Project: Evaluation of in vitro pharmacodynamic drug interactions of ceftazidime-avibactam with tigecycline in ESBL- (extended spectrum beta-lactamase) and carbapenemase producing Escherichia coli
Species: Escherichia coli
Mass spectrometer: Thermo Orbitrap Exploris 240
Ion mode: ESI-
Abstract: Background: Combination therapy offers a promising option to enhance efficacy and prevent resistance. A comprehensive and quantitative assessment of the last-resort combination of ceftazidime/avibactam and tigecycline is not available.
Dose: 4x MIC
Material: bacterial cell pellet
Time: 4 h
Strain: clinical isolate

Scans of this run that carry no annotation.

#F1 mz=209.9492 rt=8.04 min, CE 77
# STRONG, > 15 %
198.3097	167.8532	123.7982	56.4312

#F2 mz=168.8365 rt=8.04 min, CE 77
# STRONG, > 15 %
148.1071	109.0294	81.0723	75.0084

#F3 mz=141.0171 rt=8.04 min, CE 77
# STRONG, > 15 %
59.0140

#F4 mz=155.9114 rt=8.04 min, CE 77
# STRONG, > 15 %
95.2407	95.2188	93.4710	78.7240	73.2070	57.9758	56.6461	49.9954

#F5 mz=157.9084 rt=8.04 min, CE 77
# STRONG, > 15 %
147.9172	62.0798	60.0173	59.0139	57.9759	57.0064	51.0085

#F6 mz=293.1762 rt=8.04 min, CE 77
# STRONG, > 15 %
236.1062	221.1552	220.1466
# WEAK, ≤ 15 %
120.1356

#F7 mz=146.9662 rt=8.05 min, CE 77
# STRONG, > 15 %
94.9474	66.7236	61.9884	41.8742	40.8944

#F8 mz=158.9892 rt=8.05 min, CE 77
# STRONG, > 15 %
59.0139
# WEAK, ≤ 15 %
153.1979	69.9097	61.0183	58.9536

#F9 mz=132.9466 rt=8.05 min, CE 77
# STRONG, > 15 %
118.4886	75.3593	66.1221	62.3323	59.0141	42.2535

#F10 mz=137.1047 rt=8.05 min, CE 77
# STRONG, > 15 %
137.1046
# WEAK, ≤ 15 %
93.0346	45.9502

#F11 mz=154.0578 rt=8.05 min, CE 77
# STRONG, > 15 %
47.9995
# WEAK, ≤ 15 %
64.7823	54.9277

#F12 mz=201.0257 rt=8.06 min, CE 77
# STRONG, > 15 %
59.0139
# WEAK, ≤ 15 %
201.0255	157.0357

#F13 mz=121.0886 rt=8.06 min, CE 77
# STRONG, > 15 %
121.0887
# WEAK, ≤ 15 %
65.1101	53.0632

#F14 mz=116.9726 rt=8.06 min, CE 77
# STRONG, > 15 %
73.0296
# WEAK, ≤ 15 %
99.0092	71.0505	51.0310

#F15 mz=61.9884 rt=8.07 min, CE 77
# STRONG, > 15 %
61.9885
# WEAK, ≤ 15 %
45.9935

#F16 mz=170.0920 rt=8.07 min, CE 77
# STRONG, > 15 %
170.0924	153.0658	109.0751	72.0094
# WEAK, ≤ 15 %
97.0753

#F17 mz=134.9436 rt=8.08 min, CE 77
# STRONG, > 15 %
124.1032	92.0256	59.0140	55.8916

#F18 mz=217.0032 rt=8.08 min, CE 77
# STRONG, > 15 %
174.9928	59.0139
# WEAK, ≤ 15 %
217.0031

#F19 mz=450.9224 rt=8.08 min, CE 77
# STRONG, > 15 %
156.9912	59.0139

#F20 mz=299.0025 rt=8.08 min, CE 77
# STRONG, > 15 %
201.0273	59.0139
# WEAK, ≤ 15 %
254.5016	249.3348	157.0375	84.2420	68.3774	65.1695

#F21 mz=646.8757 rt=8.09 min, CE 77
# STRONG, > 15 %
156.9910
# WEAK, ≤ 15 %
259.2144	104.6796

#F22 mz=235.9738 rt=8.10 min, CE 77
# STRONG, > 15 %
59.0139
# WEAK, ≤ 15 %
225.8606	159.5542	114.3946	95.1664	73.3494

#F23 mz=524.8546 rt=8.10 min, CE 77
# STRONG, > 15 %
434.8898	147.0227	132.9470	67.0482	59.0141

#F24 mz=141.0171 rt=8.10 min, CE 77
# STRONG, > 15 %
59.0140

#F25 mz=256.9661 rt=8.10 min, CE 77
# STRONG, > 15 %
59.0140
# WEAK, ≤ 15 %
239.3301	141.4230	114.5321

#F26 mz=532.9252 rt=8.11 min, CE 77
# STRONG, > 15 %
419.1523	375.1502	141.0173	59.0140

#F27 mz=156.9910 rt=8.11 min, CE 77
# STRONG, > 15 %
59.0140

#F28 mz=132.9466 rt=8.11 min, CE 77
# STRONG, > 15 %
59.0140
# WEAK, ≤ 15 %
103.9517

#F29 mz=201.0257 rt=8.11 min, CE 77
# STRONG, > 15 %
59.0140
# WEAK, ≤ 15 %
201.0267	157.0357

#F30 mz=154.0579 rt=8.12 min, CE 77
# STRONG, > 15 %
47.9995
# WEAK, ≤ 15 %
45.4841
